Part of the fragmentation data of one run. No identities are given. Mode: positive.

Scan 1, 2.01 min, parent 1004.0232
158.9686; 0.132
245.0446; 0.074
385.2182; 0.088
540.7366; 0.036
594.1011; 0.081
606.0634; 0.101
684.6313; 0.039
693.2773; 0.067
698.9518; 0.040
700.6874; 0.076
737.1334; 0.043
905.1562; 0.040
943.9945; 1.000
945.0102; 0.412
945.9929; 0.110
947.9938; 0.060
950.5867; 0.053
978.9289; 0.063

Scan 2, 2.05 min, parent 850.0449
263.0444; 0.084
265.0309; 0.112
293.1768; 0.144
303.0016; 0.082
317.9478; 0.095
362.8186; 0.076
462.0000; 0.123
538.4374; 0.100
641.0409; 0.079
662.8652; 0.078
675.9706; 0.081
676.9836; 0.132
686.0215; 0.081
698.9857; 0.087
808.0010; 1.000
809.0161; 0.153
810.0005; 0.078
850.0541; 0.584

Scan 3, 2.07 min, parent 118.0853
116.9733; 0.041
118.0597; 0.159
118.0847; 1.000

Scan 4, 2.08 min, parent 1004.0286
281.1792; 0.070
374.0622; 0.071
451.9341; 0.058
545.9061; 0.034
560.5897; 0.068
749.1075; 0.050
766.2038; 0.037
819.1485; 0.080
943.8994; 0.081
943.9839; 1.000
944.9674; 0.194
945.9941; 0.105
947.1829; 0.047
967.5536; 0.046

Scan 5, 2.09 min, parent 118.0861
117.0525; 0.128
118.0850; 1.000

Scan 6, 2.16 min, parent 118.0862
117.0900; 0.163
118.0824; 1.000
118.1213; 0.201

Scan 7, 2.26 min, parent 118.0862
100.1150; 0.178
118.0837; 1.000

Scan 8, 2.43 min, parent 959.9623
206.9933; 0.129
240.9778; 0.116
301.2010; 0.177
447.9269; 0.158
480.4592; 0.242
495.2265; 0.158
558.8788; 0.084
645.2350; 0.161
649.7119; 0.106
677.9752; 0.129
756.9521; 0.165
790.0192; 0.052
863.2608; 0.132
869.6022; 0.126
901.2844; 0.103
959.9714; 1.000

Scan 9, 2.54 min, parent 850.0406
245.9358; 0.077
268.9181; 0.075
327.9977; 0.072
341.2351; 0.093
350.9528; 0.086
391.9352; 0.073
411.9204; 0.080
431.9594; 0.136
460.9743; 0.072
501.0055; 0.072
583.9733; 0.138
628.0165; 0.077
635.9729; 0.080
655.9690; 0.080
675.9758; 0.156
807.9979; 1.000
808.9965; 0.176
850.0419; 0.629

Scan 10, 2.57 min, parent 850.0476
239.1272; 0.080
241.9501; 0.049
243.9339; 0.065
339.9391; 0.083
359.9379; 0.051
411.9424; 0.081
421.9738; 0.055
501.9244; 0.063
523.9285; 0.072
543.9628; 0.061
563.9599; 0.169
567.9915; 0.053
584.7819; 0.077
596.3001; 0.071
656.9963; 0.065
675.9822; 0.150
807.9912; 1.000
809.0540; 0.067

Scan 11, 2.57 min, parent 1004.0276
80.9457; 0.136
303.8574; 0.107
351.2342; 0.066
365.1266; 0.122
386.7989; 0.085
397.7165; 0.068
498.7549; 0.087
507.1299; 0.070
511.0529; 0.085
543.0468; 0.062
586.0488; 0.117
799.3325; 0.070
921.9980; 0.073
943.9895; 1.000
944.2915; 0.038
944.9939; 0.446
946.0006; 0.068

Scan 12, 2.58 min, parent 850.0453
234.9599; 0.057
270.0609; 0.077
307.1685; 0.120
317.9401; 0.088
360.2107; 0.090
360.9392; 0.062
431.9553; 0.072
441.0157; 0.086
475.9638; 0.069
553.4299; 0.069
563.9738; 0.145
624.5368; 0.056
625.1458; 0.054
655.9899; 0.116
675.9838; 0.199
808.0066; 1.000
808.9930; 0.139
850.0475; 0.468

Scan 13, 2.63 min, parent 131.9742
86.0980; 1.000
113.9614; 0.266

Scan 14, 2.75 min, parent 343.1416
105.0323; 0.140
142.9440; 0.105
163.0727; 0.826
181.0474; 0.121
183.0636; 1.000
185.0605; 0.142
195.0081; 0.168
217.0369; 0.158
225.0586; 0.189
245.1890; 0.155
297.1628; 0.161
301.1395; 0.111
315.1707; 0.145
341.1623; 0.092

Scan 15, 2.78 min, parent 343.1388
105.0298; 0.172
163.0735; 1.000
164.0742; 0.361
169.0878; 0.122
181.0464; 0.124
183.0656; 0.512
184.0663; 0.134
184.8085; 0.074
189.1671; 0.038
221.0671; 0.110
305.0720; 0.153
305.1702; 0.122
325.1621; 0.141
334.2099; 0.098
341.2762; 0.117

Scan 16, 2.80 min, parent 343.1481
105.0367; 0.165
163.0772; 1.000
164.0746; 0.206
181.0467; 0.213
181.0884; 0.184
183.0600; 0.735
184.0635; 0.217
249.1822; 0.147
297.1672; 0.151
318.9043; 0.143
325.2762; 0.151
343.1532; 0.136

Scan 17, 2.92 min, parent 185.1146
125.0575; 0.117
145.0821; 0.187
163.1108; 0.498
181.1293; 0.258
185.1120; 1.000

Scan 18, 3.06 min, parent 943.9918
83.0186; 0.038
190.9130; 0.037
307.0497; 0.022
337.1095; 0.026
393.1225; 0.020
436.9532; 0.023
490.1097; 0.022
499.1410; 0.017
530.0732; 0.017
544.1741; 0.023
545.1462; 0.023
566.8950; 0.018
566.9760; 0.019
614.9957; 0.022
643.9669; 0.022
686.9058; 0.015
882.3052; 0.015
943.9937; 1.000

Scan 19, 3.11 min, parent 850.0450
225.9397; 0.065
233.9748; 0.069
257.9487; 0.060
276.9730; 0.065
285.0092; 0.079
311.1838; 0.078
328.9617; 0.081
391.9421; 0.124
429.9354; 0.073
451.9582; 0.142
543.9656; 0.089
583.9714; 0.079
675.9596; 0.080
808.0003; 1.000
808.1527; 0.060
808.9985; 0.147
809.9972; 0.108
850.0429; 0.364

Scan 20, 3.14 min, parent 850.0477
175.9946; 0.090
222.1156; 0.111
228.9094; 0.100
238.9575; 0.097
248.9107; 0.085
320.9262; 0.095
344.7847; 0.088
353.2651; 0.094
359.9479; 0.107
431.9482; 0.078
515.3096; 0.078
543.9615; 0.134
563.9733; 0.121
634.9360; 0.078
635.9653; 0.122
807.9977; 1.000
809.0013; 0.142
810.0284; 0.144

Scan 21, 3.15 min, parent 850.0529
227.9328; 0.095
228.9061; 0.142
237.9431; 0.070
246.9209; 0.102
299.9212; 0.074
319.9354; 0.190
324.9215; 0.117
337.1120; 0.085
429.9678; 0.069
539.3326; 0.099
543.9592; 0.168
583.9698; 0.074
609.2983; 0.083
675.9860; 0.146
676.9666; 0.120
807.9926; 1.000
808.9980; 0.085
809.9935; 0.108

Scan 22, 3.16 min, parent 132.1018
86.0976; 1.000
113.9627; 0.201
132.1041; 0.514

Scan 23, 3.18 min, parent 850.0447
219.0058; 0.104
225.1095; 0.091
246.9232; 0.066
247.0080; 0.084
315.9502; 0.066
339.9390; 0.094
411.9450; 0.067
416.9393; 0.076
469.9621; 0.077
472.9596; 0.086
523.9566; 0.108
544.9478; 0.070
563.9714; 0.066
655.9578; 0.115
675.9854; 0.192
807.9928; 1.000
808.9863; 0.285
850.0483; 0.393

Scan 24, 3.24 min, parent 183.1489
97.9711; 0.159
131.9740; 0.086
141.9553; 0.092
156.1379; 1.000
159.9715; 0.422
177.9830; 0.155
183.1470; 0.910

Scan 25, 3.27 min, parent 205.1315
178.1264; 1.000
185.0539; 0.812

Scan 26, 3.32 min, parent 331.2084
105.0334; 0.444
111.0757; 0.232
149.0590; 0.587
259.0423; 0.205
262.0950; 0.177
269.2368; 0.044
315.1169; 0.167
329.1962; 0.293
331.2096; 1.000

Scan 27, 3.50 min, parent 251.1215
107.0849; 0.747
179.0780; 1.000
210.1379; 0.228
232.0729; 0.468
237.2210; 0.456

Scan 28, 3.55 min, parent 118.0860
117.9782; 0.180
118.0871; 1.000

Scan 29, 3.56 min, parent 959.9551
126.0466; 0.148
320.9200; 0.146
333.1656; 0.224
384.9295; 0.155
421.2230; 0.118
428.2793; 0.067
468.9012; 0.142
519.9958; 0.067
566.9650; 0.127
677.9739; 0.127
758.1901; 0.121
759.4630; 0.139
789.9879; 0.097
792.2935; 0.130
839.8845; 0.146
878.6922; 0.100
901.9199; 0.115
959.9695; 1.000

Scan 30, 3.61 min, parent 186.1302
97.9659; 0.156
97.9898; 0.132
125.0536; 0.159
139.1158; 0.164
145.1043; 0.137
151.0776; 0.194
153.8978; 0.030
159.0712; 0.124
161.9320; 0.132
161.9843; 0.124
163.1148; 1.000
163.2142; 0.057
163.9418; 0.135
170.0174; 0.135
180.1024; 0.124
181.1237; 0.170
186.1304; 0.698

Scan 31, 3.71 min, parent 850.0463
236.9544; 0.079
248.9149; 0.090
249.9103; 0.104
319.9354; 0.188
328.9801; 0.130
339.9294; 0.067
359.9425; 0.069
360.9345; 0.072
441.9828; 0.069
471.9580; 0.119
512.8535; 0.085
655.9648; 0.106
675.9689; 0.199
695.9806; 0.085
807.9974; 1.000
809.0063; 0.229
811.0223; 0.068
850.0524; 0.609

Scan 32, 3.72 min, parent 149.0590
107.0492; 0.190
149.0593; 1.000

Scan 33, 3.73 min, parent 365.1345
117.0914; 0.034
124.9701; 0.021
175.1310; 0.029
195.1067; 0.044
291.0714; 0.028
299.1425; 0.053
312.9185; 0.037
325.2072; 0.047
339.2165; 0.082
341.1728; 0.073
342.1706; 0.046
343.0306; 0.052
363.1757; 0.039
363.2130; 0.043
365.1355; 1.000

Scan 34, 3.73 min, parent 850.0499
228.9200; 0.168
229.0746; 0.116
240.9757; 0.090
246.9269; 0.111
258.9556; 0.097
286.9580; 0.113
299.9298; 0.201
323.1377; 0.101
339.9588; 0.101
505.1950; 0.094
516.9438; 0.094
543.9531; 0.193
656.0027; 0.170
675.9838; 0.405
808.0002; 1.000
808.9993; 0.127
809.0237; 0.125
850.0623; 0.566

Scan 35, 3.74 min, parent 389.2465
169.0845; 0.671
215.0368; 0.415
226.0366; 0.573
247.0037; 0.159
265.1391; 0.524
311.2755; 0.756
333.0191; 0.622
346.0677; 0.329
359.0443; 0.451
371.2280; 1.000
387.2473; 0.475

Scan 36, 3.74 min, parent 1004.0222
266.0056; 0.048
337.1088; 0.044
345.1530; 0.060
440.8611; 0.051
590.1414; 0.085
601.8106; 0.047
646.8818; 0.050
661.3079; 0.055
670.8718; 0.078
703.8932; 0.044
776.8645; 0.070
874.5989; 0.044
922.0323; 0.058
943.9898; 1.000
944.0659; 0.136
944.1202; 0.054
944.9467; 0.058
945.0042; 0.188

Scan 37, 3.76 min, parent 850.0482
225.9219; 0.067
236.9625; 0.081
240.9685; 0.071
250.9094; 0.074
311.0637; 0.098
419.0473; 0.062
432.9255; 0.068
434.9624; 0.079
470.9547; 0.066
541.0472; 0.066
557.6507; 0.066
565.4125; 0.063
655.9878; 0.067
675.9649; 0.131
742.3572; 0.072
808.0009; 1.000
809.0137; 0.284
850.0420; 0.332

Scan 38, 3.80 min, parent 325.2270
97.1010; 0.611
140.1418; 0.700
155.1729; 0.889
165.0873; 1.000
191.1474; 0.611
199.0618; 0.689
233.0757; 0.600
264.1873; 0.656
265.0520; 0.622
265.1738; 0.589
285.2742; 0.767
289.0256; 0.733
301.0258; 0.600
307.3056; 0.656
309.2962; 0.989
323.1418; 0.700
323.1816; 0.678
323.2141; 0.611

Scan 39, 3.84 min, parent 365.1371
165.0941; 0.054
243.1003; 0.130
245.1051; 0.027
262.1547; 0.048
299.1907; 0.040
303.1135; 0.033
307.1495; 0.038
322.0190; 0.044
324.1645; 0.040
325.1700; 0.027
361.2113; 0.029
363.2056; 0.034
363.2580; 0.035
365.1327; 1.000

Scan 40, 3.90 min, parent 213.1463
84.9568; 0.088
96.0898; 0.104
143.9949; 0.080
152.9967; 0.072
153.0436; 0.124
162.0077; 0.106
181.1145; 0.068
213.1440; 1.000

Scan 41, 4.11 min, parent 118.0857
117.0708; 0.343
118.0498; 0.153
118.0864; 1.000

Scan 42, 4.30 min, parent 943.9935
235.0968; 0.078
258.1419; 0.111
296.8130; 0.052
341.1760; 0.113
454.3080; 0.048
463.3318; 0.116
537.2919; 0.074
556.1546; 0.052
584.0254; 0.059
675.0107; 0.053
717.3761; 0.081
721.9667; 0.089
725.0253; 0.057
755.8849; 0.066
772.2283; 0.090
902.8961; 0.039
943.9947; 1.000

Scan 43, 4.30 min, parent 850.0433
175.9838; 0.085
226.9120; 0.111
228.9098; 0.144
245.9357; 0.085
267.0548; 0.082
320.9187; 0.100
345.0708; 0.088
430.9365; 0.104
515.1423; 0.080
543.9597; 0.082
557.3872; 0.088
675.9854; 0.073
676.4496; 0.085
677.0153; 0.077
808.0013; 1.000
809.0073; 0.159
809.9981; 0.076
850.0417; 0.431

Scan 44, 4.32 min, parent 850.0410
155.9825; 0.081
184.9654; 0.090
236.9663; 0.078
246.9153; 0.081
288.9962; 0.072
317.9573; 0.117
362.8299; 0.102
424.7666; 0.081
437.8408; 0.084
452.9555; 0.080
523.9465; 0.077
563.9619; 0.223
655.9711; 0.122
675.9846; 0.105
695.9792; 0.074
807.9988; 1.000
809.0082; 0.205
850.0501; 0.562

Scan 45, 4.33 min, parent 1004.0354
219.0651; 0.083
267.0506; 0.093
276.0841; 0.120
411.9436; 0.117
491.6713; 0.077
535.2559; 0.085
550.2345; 0.120
619.6808; 0.070
714.9100; 0.047
725.0488; 0.137
762.1275; 0.057
807.1746; 0.065
843.2699; 0.070
894.2113; 0.072
943.9957; 1.000
944.5432; 0.050
945.0065; 0.120
945.9955; 0.047

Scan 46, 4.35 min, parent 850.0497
128.0789; 0.104
227.9295; 0.112
236.0948; 0.129
236.9625; 0.064
256.9713; 0.077
308.1982; 0.078
339.9421; 0.141
371.0470; 0.062
391.9266; 0.073
391.9550; 0.073
412.9276; 0.073
432.9974; 0.057
483.1687; 0.104
789.9791; 0.095
808.0032; 1.000
808.0740; 0.073
809.0018; 0.302
850.0535; 0.503

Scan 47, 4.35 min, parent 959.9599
195.0675; 0.162
305.1390; 0.204
317.2047; 0.249
337.1112; 0.241
392.8430; 0.113
421.2306; 0.140
428.2007; 0.106
432.9256; 0.166
467.2038; 0.155
564.8090; 0.128
576.1741; 0.196
699.1943; 0.109
741.2554; 0.177
743.2284; 0.136
843.0126; 0.196
857.0231; 0.147
957.9984; 0.392
959.9702; 1.000

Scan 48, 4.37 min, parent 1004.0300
301.1611; 0.071
404.8074; 0.098
475.7232; 0.106
494.7032; 0.073
588.9640; 0.047
598.0576; 0.177
635.3797; 0.114
943.9796; 1.000
944.2987; 0.080
944.9995; 0.353
945.9854; 0.104
946.9871; 0.051
968.9569; 0.057
985.0084; 0.053

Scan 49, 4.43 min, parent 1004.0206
413.2626; 0.066
480.4808; 0.094
480.9581; 0.122
515.0461; 0.107
606.9550; 0.130
627.1436; 0.053
651.3242; 0.064
756.9506; 0.081
790.0187; 0.071
807.9363; 0.054
943.9990; 1.000
945.0038; 0.219
945.9847; 0.083
961.3127; 0.038

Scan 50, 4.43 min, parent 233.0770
172.1675; 0.055
233.0771; 1.000

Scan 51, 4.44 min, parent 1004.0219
198.0832; 0.132
239.0957; 0.160
338.0993; 0.106
462.7191; 0.168
463.2343; 0.137
464.1434; 0.109
480.0920; 0.157
585.0541; 0.120
662.9657; 0.112
669.7446; 0.104
678.9313; 0.112
694.9463; 0.109
741.0429; 0.109
781.1860; 0.213
785.7803; 0.151
943.9987; 1.000
944.9891; 0.613
968.1494; 0.115

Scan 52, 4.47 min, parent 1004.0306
84.0800; 0.189
237.1524; 0.219
306.8556; 0.086
312.1227; 0.093
398.9540; 0.098
419.1306; 0.076
420.9430; 0.103
496.7439; 0.073
523.9568; 0.113
525.2534; 0.146
561.8326; 0.184
621.7648; 0.073
677.0045; 0.088
823.8360; 0.121
839.8264; 0.098
943.9956; 1.000
944.1154; 0.103
945.0088; 0.388

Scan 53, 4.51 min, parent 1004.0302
84.9078; 0.106
403.1364; 0.164
429.8734; 0.081
677.9786; 0.114
759.0960; 0.085
762.8934; 0.079
765.1446; 0.102
783.5012; 0.042
823.2739; 0.050
824.3663; 0.083
832.9794; 0.120
851.1579; 0.102
864.2253; 0.042
943.9893; 1.000
944.1250; 0.058
944.9850; 0.328

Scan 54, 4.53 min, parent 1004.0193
180.9954; 0.056
320.1441; 0.047
372.2180; 0.137
396.8340; 0.082
440.8195; 0.056
511.0514; 0.060
566.8491; 0.099
646.8708; 0.056
824.0149; 0.079
831.5642; 0.047
854.8802; 0.073
942.3223; 0.124
943.9908; 1.000
945.0049; 0.135
959.0574; 0.094
1002.2308; 0.101

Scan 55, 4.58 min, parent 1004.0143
326.2769; 0.042
337.1000; 0.108
348.1165; 0.152
410.1721; 0.100
415.1569; 0.066
463.8647; 0.094
465.1960; 0.180
640.9619; 0.075
813.1779; 0.100
881.0795; 0.091
901.9912; 0.175
943.9851; 1.000
945.0007; 0.285
945.9756; 0.133
964.1654; 0.033
969.6477; 0.058
985.0335; 0.119

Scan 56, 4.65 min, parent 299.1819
205.1141; 0.106
245.1784; 0.055
247.0903; 0.082
251.1285; 0.094
254.0130; 0.106
257.2471; 0.196
259.1045; 0.029
261.0957; 0.076
275.2552; 0.141
299.1857; 1.000

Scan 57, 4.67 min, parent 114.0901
90.9482; 0.526
114.0916; 1.000

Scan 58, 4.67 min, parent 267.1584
99.0438; 0.493
179.0700; 0.253
209.0761; 0.352
221.1562; 1.000

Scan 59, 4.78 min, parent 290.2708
153.0077; 0.351
166.0921; 0.253
193.1341; 0.441
242.2466; 1.000

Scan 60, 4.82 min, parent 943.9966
251.1323; 0.057
342.9982; 0.102
460.4146; 0.033
468.0865; 0.037
537.2294; 0.073
545.1371; 0.042
575.0463; 0.073
599.1097; 0.040
690.8689; 0.073
740.9097; 0.027
771.2554; 0.046
809.4674; 0.019
876.4099; 0.047
943.9876; 1.000

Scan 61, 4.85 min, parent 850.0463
216.9574; 0.074
226.1163; 0.070
279.9193; 0.070
319.9398; 0.112
339.2209; 0.067
408.9328; 0.073
411.9411; 0.108
431.9492; 0.074
461.9835; 0.064
543.9517; 0.074
561.9710; 0.097
594.0226; 0.097
675.9914; 0.071
697.0062; 0.071
808.0024; 1.000
809.0077; 0.204
810.0048; 0.066
850.0584; 0.299

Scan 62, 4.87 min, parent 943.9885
231.9368; 0.101
274.8317; 0.086
296.8134; 0.090
465.0001; 0.082
566.1396; 0.124
604.7863; 0.059
686.8653; 0.116
724.9285; 0.095
761.0544; 0.038
928.2573; 0.044
943.9922; 1.000

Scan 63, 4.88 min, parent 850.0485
155.0014; 0.077
236.9574; 0.096
336.0561; 0.061
337.9540; 0.054
338.1059; 0.069
340.9229; 0.061
348.9775; 0.065
389.9664; 0.053
429.9619; 0.063
439.9879; 0.094
471.9597; 0.053
543.9979; 0.050
547.8696; 0.070
675.9679; 0.195
807.9998; 1.000
809.0040; 0.111
809.5094; 0.069
850.0502; 0.315

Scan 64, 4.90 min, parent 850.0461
197.0750; 0.156
227.9231; 0.179
241.9628; 0.123
278.8746; 0.116
291.1613; 0.137
299.9352; 0.121
319.9365; 0.172
328.9613; 0.119
534.1447; 0.165
543.9680; 0.249
563.9692; 0.188
583.9612; 0.126
603.0369; 0.170
808.0098; 1.000
808.1091; 0.151
809.0360; 0.126
832.8185; 0.123
850.0441; 0.772

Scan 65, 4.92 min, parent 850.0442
236.9615; 0.104
254.9129; 0.106
313.2166; 0.093
320.8307; 0.086
377.2162; 0.102
451.9460; 0.092
488.9571; 0.118
489.9669; 0.092
503.9808; 0.092
543.9802; 0.180
565.9859; 0.097
589.0078; 0.088
655.9766; 0.097
675.9767; 0.281
794.1111; 0.088
807.9998; 1.000
809.0037; 0.122
850.0396; 0.478

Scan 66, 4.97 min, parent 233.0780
97.0610; 0.105
158.9909; 0.241
203.0773; 0.206
217.1017; 0.129
226.8790; 0.038
233.0755; 1.000

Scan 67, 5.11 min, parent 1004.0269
291.1852; 0.161
293.0981; 0.146
296.1638; 0.138
345.1428; 0.130
515.1142; 0.118
547.2556; 0.138
589.2442; 0.093
619.9698; 0.118
621.9107; 0.101
648.0656; 0.099
723.2876; 0.149
731.1682; 0.099
752.3724; 0.093
818.8989; 0.121
857.2567; 0.155
943.9896; 1.000
945.0060; 0.183
959.6181; 0.070

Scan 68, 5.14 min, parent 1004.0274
363.2803; 0.144
375.0436; 0.142
455.8955; 0.124
507.2500; 0.106
547.8824; 0.084
661.3600; 0.051
688.0506; 0.075
720.9336; 0.109
915.0988; 0.042
942.7288; 0.062
943.9871; 1.000
944.9775; 0.237
945.1237; 0.055
945.9716; 0.124
982.1235; 0.133

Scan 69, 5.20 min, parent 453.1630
189.0382; 0.027
208.0492; 0.114
239.1474; 0.039
311.1862; 0.091
360.0206; 0.080
377.1583; 0.075
453.1669; 1.000

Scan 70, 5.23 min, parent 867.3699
207.0296; 0.027
263.1175; 0.018
401.2468; 0.015
415.1995; 0.016
437.2073; 0.015
438.2000; 0.013
452.2285; 0.013
453.1676; 1.000
453.2908; 0.017
454.1731; 0.314
455.1738; 0.118
456.1689; 0.018
534.0042; 0.015
541.0660; 0.020
795.3763; 0.020

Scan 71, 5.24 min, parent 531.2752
119.0862; 1.000
239.1129; 0.142
281.1454; 0.063
307.1068; 0.131
311.2014; 0.192
365.1351; 0.107
395.8863; 0.079
397.2097; 0.151
415.2211; 0.060
437.2047; 0.131
438.2020; 0.145
465.1774; 0.123
498.4820; 0.030
511.0735; 0.104
514.1448; 0.126
528.2558; 0.107
531.2720; 0.208

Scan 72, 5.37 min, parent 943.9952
260.0972; 0.156
293.1804; 0.121
301.7833; 0.103
315.1861; 0.107
341.1494; 0.068
425.2165; 0.148
604.9907; 0.064
622.1081; 0.103
665.4823; 0.064
680.0001; 0.076
707.2304; 0.074
718.4536; 0.039
812.4177; 0.076
881.3285; 0.074
944.0043; 1.000

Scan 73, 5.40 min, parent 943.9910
258.1372; 0.110
281.1321; 0.106
337.1063; 0.110
340.8067; 0.132
482.9112; 0.037
644.0221; 0.046
655.1343; 0.070
685.2797; 0.081
839.9557; 0.054
923.0611; 0.077
943.9949; 1.000

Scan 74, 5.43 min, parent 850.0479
182.9700; 0.163
236.9538; 0.117
237.9504; 0.096
250.1805; 0.135
280.9133; 0.126
289.1786; 0.098
309.9521; 0.135
392.9390; 0.102
431.9510; 0.117
531.3450; 0.124
539.3290; 0.146
543.9457; 0.111
657.0524; 0.111
675.9880; 0.226
808.0018; 1.000
808.3472; 0.120
809.0134; 0.213
850.0516; 0.424

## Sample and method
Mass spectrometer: maXis
This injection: run type: blank
Title: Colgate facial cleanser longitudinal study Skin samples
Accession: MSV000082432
